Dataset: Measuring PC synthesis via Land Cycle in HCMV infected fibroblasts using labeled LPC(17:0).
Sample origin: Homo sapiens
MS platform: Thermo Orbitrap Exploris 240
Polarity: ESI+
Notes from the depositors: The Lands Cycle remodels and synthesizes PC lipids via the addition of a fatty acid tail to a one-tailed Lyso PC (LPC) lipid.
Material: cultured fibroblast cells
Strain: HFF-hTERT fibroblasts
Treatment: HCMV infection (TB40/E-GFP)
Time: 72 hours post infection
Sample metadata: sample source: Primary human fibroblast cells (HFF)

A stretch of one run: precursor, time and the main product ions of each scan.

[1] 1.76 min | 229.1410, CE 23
(76.025, 1) (122.081, 1) (135.044, 4) (185.030, 1) (197.030, 2) (199.027, 2) (214.984, 7) (215.040, 17) (217.036, 12) (229.141, 100)

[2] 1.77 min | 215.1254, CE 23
(171.014, 3) (183.014, 6) (187.009, 2) (197.030, 2) (201.025, 44) (203.020, 18) (203.081, 4) (215.125, 100)

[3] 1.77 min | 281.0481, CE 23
(55.018, 33) (59.986, 11) (63.940, 10) (83.049, 18) (95.030, 12) (165.091, 20) (182.787, 9) (271.748, 10) (281.048, 100)

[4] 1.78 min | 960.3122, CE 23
(432.694, 40) (490.652, 44) (548.610, 75) (550.608, 87) (552.605, 56) (608.568, 65) (610.563, 44) (666.527, 74) (668.521, 100) (784.439, 58)

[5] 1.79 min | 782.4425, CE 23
(256.821, 31) (372.738, 31) (374.735, 29) (430.697, 85) (432.694, 100) (488.655, 46) (490.652, 76) (548.611, 73) (550.608, 38) (608.566, 31)

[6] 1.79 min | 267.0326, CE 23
(53.936, 56) (73.882, 59) (144.129, 62) (157.177, 56) (244.257, 65) (267.034, 100)

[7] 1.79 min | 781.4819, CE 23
(254.824, 34) (256.821, 39) (430.696, 100) (432.694, 89) (434.692, 32) (488.656, 63) (490.652, 79) (492.652, 39) (548.610, 75) (550.608, 60)

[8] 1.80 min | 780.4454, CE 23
(256.820, 29) (372.738, 31) (428.700, 34) (430.697, 100) (432.694, 53) (488.655, 68) (490.652, 45) (546.614, 57) (548.611, 58) (606.570, 26)

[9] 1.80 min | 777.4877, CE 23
(159.901, 51) (338.153, 38) (397.104, 48) (428.701, 92) (430.697, 97) (449.244, 41) (488.656, 70) (546.611, 100) (604.571, 67) (681.831, 47)

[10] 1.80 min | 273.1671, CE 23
(53.963, 1) (63.054, 1) (75.974, 1) (82.866, 1) (86.937, 1) (170.150, 1) (259.027, 1) (260.991, 14) (261.991, 1) (273.167, 100)

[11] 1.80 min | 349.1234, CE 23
(62.982, 12) (189.050, 57) (202.066, 3) (233.039, 11) (289.102, 46) (293.000, 6) (307.015, 7) (349.123, 100)

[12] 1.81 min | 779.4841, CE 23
(254.825, 35) (372.739, 40) (428.700, 52) (430.697, 100) (432.695, 58) (488.656, 53) (490.653, 42) (546.616, 52) (548.611, 65) (606.569, 43)

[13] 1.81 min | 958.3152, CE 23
(432.695, 43) (490.652, 35) (548.611, 93) (550.608, 71) (606.569, 47) (608.565, 63) (664.528, 73) (666.525, 100) (782.443, 32) (784.441, 31)

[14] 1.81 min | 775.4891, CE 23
(86.967, 58) (109.865, 57) (110.949, 53) (126.044, 68) (231.780, 54) (244.811, 54) (260.759, 64) (269.829, 52) (297.989, 57) (428.700, 100)

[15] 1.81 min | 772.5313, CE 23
(88.046, 88) (98.035, 81) (121.023, 93) (133.939, 92) (424.677, 85) (443.489, 100) (536.036, 84) (705.825, 95) (719.020, 85)

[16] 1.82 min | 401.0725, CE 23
(123.095, 4) (324.721, 3) (333.061, 4) (361.335, 4) (401.073, 100)

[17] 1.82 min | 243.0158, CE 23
(66.076, 2) (124.048, 3) (141.052, 3) (182.054, 17) (184.980, 3) (207.099, 3) (216.133, 2) (229.000, 34) (230.981, 3) (243.016, 100)

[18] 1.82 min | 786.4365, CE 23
(256.821, 38) (258.819, 25) (374.736, 31) (430.697, 27) (432.693, 95) (434.690, 100) (436.688, 45) (490.655, 36) (550.607, 76) (552.604, 56)

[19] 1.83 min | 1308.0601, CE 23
(664.532, 6) (778.448, 20) (780.445, 67) (782.442, 100) (784.348, 4) (784.438, 81) (786.436, 15) (956.322, 13) (958.314, 20) (960.313, 9)

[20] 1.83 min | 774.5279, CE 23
(83.102, 91) (129.995, 91) (266.292, 90) (354.330, 87) (428.156, 90) (467.939, 100) (725.150, 94)

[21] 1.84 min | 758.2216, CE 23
(221.085, 17) (239.095, 17) (281.051, 43) (299.062, 100) (341.019, 16) (355.070, 47) (359.028, 36) (415.036, 42) (429.089, 71) (503.106, 60)

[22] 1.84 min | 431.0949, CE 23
(80.948, 5) (85.949, 1) (196.864, 2) (198.862, 1) (200.172, 1) (256.821, 4) (273.092, 2) (274.099, 11) (361.026, 1) (431.095, 100)

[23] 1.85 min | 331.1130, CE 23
(62.982, 31) (213.049, 2) (231.061, 2) (253.132, 9) (299.111, 1) (305.134, 2) (313.126, 2) (316.999, 3) (331.113, 100)

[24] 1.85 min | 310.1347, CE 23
(64.078, 1) (97.966, 1) (121.943, 1) (174.059, 2) (175.062, 2) (264.125, 2) (277.986, 2) (291.911, 2) (296.169, 1) (310.134, 100)

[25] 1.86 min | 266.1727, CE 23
(265.967, 1) (266.140, 3) (266.172, 100)

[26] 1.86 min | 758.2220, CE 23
(281.052, 34) (299.062, 100) (300.062, 40) (355.069, 42) (356.070, 25) (359.029, 23) (429.090, 32) (430.090, 37) (503.108, 27) (504.109, 34)

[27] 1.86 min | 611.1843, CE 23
(221.084, 11) (239.095, 16) (256.821, 15) (258.818, 11) (299.061, 10) (300.064, 9) (355.069, 61) (356.070, 100) (416.036, 7) (611.188, 13)

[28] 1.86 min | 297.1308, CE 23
(51.967, 3) (62.981, 4) (196.979, 26) (223.877, 4) (251.178, 4) (253.086, 3) (253.141, 55) (271.053, 5) (279.119, 4) (297.131, 100)

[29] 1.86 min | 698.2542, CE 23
(82.098, 30) (193.204, 34) (221.083, 43) (239.095, 47) (295.103, 47) (349.123, 100) (369.122, 62) (370.064, 29) (671.922, 33)

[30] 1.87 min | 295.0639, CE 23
(66.898, 7) (115.059, 7) (160.031, 7) (262.972, 8) (295.063, 100)
